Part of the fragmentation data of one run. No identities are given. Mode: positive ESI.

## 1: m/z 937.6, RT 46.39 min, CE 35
Dominant (60-100%): 325.0; 613.3 | Major (25-60%): 625.3; 794.9

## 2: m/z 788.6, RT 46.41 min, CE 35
Dominant (60-100%): 504.4; 506.4 | Major (25-60%): 488.7; 522.1; 524.3 | Minor (5-25%): 301.1; 508.4; 550.2; 605.6; 726.2

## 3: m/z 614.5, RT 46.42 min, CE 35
Dominant (60-100%): 595.4 | Major (25-60%): 503.3; 521.4; 539.4; 596.5 | Minor (5-25%): 335.3; 337.3; 489.4; 522.5; 557.4

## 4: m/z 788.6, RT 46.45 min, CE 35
Dominant (60-100%): 524.3 | Major (25-60%): 504.3; 506.4; 605.5 | Minor (5-25%): 599.4; 770.2

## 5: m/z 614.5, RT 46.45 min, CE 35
Dominant (60-100%): 595.4 | Major (25-60%): 503.3; 521.4; 539.4; 596.4 | Minor (5-25%): 335.3; 337.3; 522.4; 540.4; 557.4

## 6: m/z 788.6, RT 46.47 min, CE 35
Dominant (60-100%): 504.3; 506.4; 524.2 | Major (25-60%): 496.3; 603.6; 605.4 | Minor (5-25%): 223.5; 443.3; 522.3; 611.4

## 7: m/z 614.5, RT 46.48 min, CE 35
Dominant (60-100%): 595.4 | Major (25-60%): 521.4; 539.4; 596.5 | Minor (5-25%): 337.3; 489.2; 503.4; 522.5; 529.3; 557.5

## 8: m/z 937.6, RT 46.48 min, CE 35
Dominant (60-100%): 571.4; 829.3 | Major (25-60%): 288.2; 613.5; 619.7; 901.2; 909.2 | Minor (5-25%): 354.1; 543.7; 551.0

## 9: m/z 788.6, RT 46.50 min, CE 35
Dominant (60-100%): 504.4 | Major (25-60%): 506.7; 524.7 | Minor (5-25%): 295.3; 524.0; 603.6; 605.3; 734.7

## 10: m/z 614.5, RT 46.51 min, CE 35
Dominant (60-100%): 595.4 | Major (25-60%): 521.4; 539.3; 596.4 | Minor (5-25%): 337.4; 489.3; 503.4; 504.5; 522.5; 540.3

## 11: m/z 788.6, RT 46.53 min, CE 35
Dominant (60-100%): 504.4 | Major (25-60%): 506.4; 524.5 | Minor (5-25%): 326.3; 502.3; 503.7; 522.2; 565.9; 598.6; 603.8

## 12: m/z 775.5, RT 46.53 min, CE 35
Dominant (60-100%): 613.5 | Major (25-60%): 757.3 | Minor (5-25%): 479.0; 497.3; 611.4; 647.4; 679.4; 697.2; 721.6; 739.2

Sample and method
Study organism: Spinacia oleracea
Instrument: LTQ-FT (Thermo Fisher Scientific)
Run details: organism: Spinacia oleracea; treatment: normal film; tissue: leaf
